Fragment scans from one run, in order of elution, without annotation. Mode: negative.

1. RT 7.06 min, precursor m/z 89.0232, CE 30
59.012|181
61.809|141
66.355|124
71.354|172
84.915|127
89.023|999

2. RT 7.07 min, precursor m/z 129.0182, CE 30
57.033|997
64.973|546
67.018|999
105.933|507
122.934|595

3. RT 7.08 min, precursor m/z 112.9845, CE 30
53.188|553
56.760|595
71.140|582
75.009|553
85.028|999

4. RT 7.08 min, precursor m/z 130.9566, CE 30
73.618|999
84.804|866
110.322|996

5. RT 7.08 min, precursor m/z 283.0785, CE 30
61.987|999
112.984|60

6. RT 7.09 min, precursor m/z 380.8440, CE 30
57.100|22
64.231|23
80.291|22
96.353|23
128.958|999
129.860|22
220.491|26
296.190|26

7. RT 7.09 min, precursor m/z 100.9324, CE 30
55.005|111
55.018|132
59.012|150
73.028|106
100.932|999

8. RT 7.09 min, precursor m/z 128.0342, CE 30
57.474|12
67.121|12
67.907|11
82.029|12
128.034|999

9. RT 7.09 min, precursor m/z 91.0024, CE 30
89.218|849
89.224|999

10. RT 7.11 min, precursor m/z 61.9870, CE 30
61.987|999

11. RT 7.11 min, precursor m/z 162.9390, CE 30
61.987|999

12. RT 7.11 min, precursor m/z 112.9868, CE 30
57.198|839
68.994|875
85.028|999
92.074|766

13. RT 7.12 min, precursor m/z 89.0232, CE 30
59.013|252
71.013|196
81.093|129
89.023|999

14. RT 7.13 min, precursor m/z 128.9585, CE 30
54.758|212
67.018|999
67.546|219

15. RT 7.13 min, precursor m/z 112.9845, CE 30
53.902|436
59.617|497
68.995|999
85.028|730

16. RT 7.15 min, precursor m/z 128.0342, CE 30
57.159|10
69.623|10
77.637|11
82.028|23
128.034|999

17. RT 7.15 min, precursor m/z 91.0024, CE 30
52.539|965
59.419|999

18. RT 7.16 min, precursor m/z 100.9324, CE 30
50.072|57
60.916|61
62.959|54
73.028|98
100.932|999

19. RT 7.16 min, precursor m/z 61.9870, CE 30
61.987|999

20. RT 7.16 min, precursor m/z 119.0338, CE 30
59.013|999
71.013|170
112.113|158

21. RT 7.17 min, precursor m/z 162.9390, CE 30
61.987|999

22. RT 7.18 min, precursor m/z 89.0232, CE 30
50.471|113
52.679|93
56.903|96
59.013|422
60.763|105
61.368|109
65.297|98
85.229|96
89.023|999

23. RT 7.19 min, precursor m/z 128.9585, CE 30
57.033|788
67.018|999

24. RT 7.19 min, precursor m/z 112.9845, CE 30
59.458|417
63.198|429
67.624|431
68.994|904
81.031|459
85.028|999

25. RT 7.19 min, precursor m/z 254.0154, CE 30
61.987|999

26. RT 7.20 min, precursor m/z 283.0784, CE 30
61.987|999
112.985|20

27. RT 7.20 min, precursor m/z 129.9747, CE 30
61.987|999
68.922|47
89.118|43

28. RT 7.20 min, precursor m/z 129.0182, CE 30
53.961|528
67.018|999
91.871|566

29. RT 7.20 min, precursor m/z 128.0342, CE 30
52.567|14
56.740|13
70.158|11
82.028|17
83.380|14
90.238|13
106.558|13
126.322|13
128.034|999

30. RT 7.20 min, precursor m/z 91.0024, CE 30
59.969|928
60.170|994
62.273|840
64.933|999
66.383|882

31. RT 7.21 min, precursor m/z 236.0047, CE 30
61.987|999
142.997|102
216.474|30

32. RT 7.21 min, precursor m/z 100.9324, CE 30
59.013|36
73.028|55
100.932|999

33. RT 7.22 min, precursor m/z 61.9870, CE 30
61.987|999

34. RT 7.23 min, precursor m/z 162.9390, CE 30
61.987|999

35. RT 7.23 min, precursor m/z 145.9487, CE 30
50.286|114
52.114|101
61.366|99
61.987|999
71.845|100
109.517|122
139.773|101

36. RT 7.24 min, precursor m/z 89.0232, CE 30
59.012|600
59.890|87
71.012|150
89.023|999

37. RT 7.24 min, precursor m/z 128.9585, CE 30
50.968|723
57.033|999
61.921|891
67.018|969
67.993|793
75.959|749

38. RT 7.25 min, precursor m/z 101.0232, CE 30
55.017|999

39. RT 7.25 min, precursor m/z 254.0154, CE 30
61.987|999

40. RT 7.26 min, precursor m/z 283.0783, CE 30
61.987|999
151.025|468

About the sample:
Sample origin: Arabidopsis thaliana
Mass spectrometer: Thermo Q Exactive HF hybrid Orbitrap
Material: plant tissue
Method: HILIC amide, negative mode
Study: Arabidopsis Nit1 knockout metabolomics
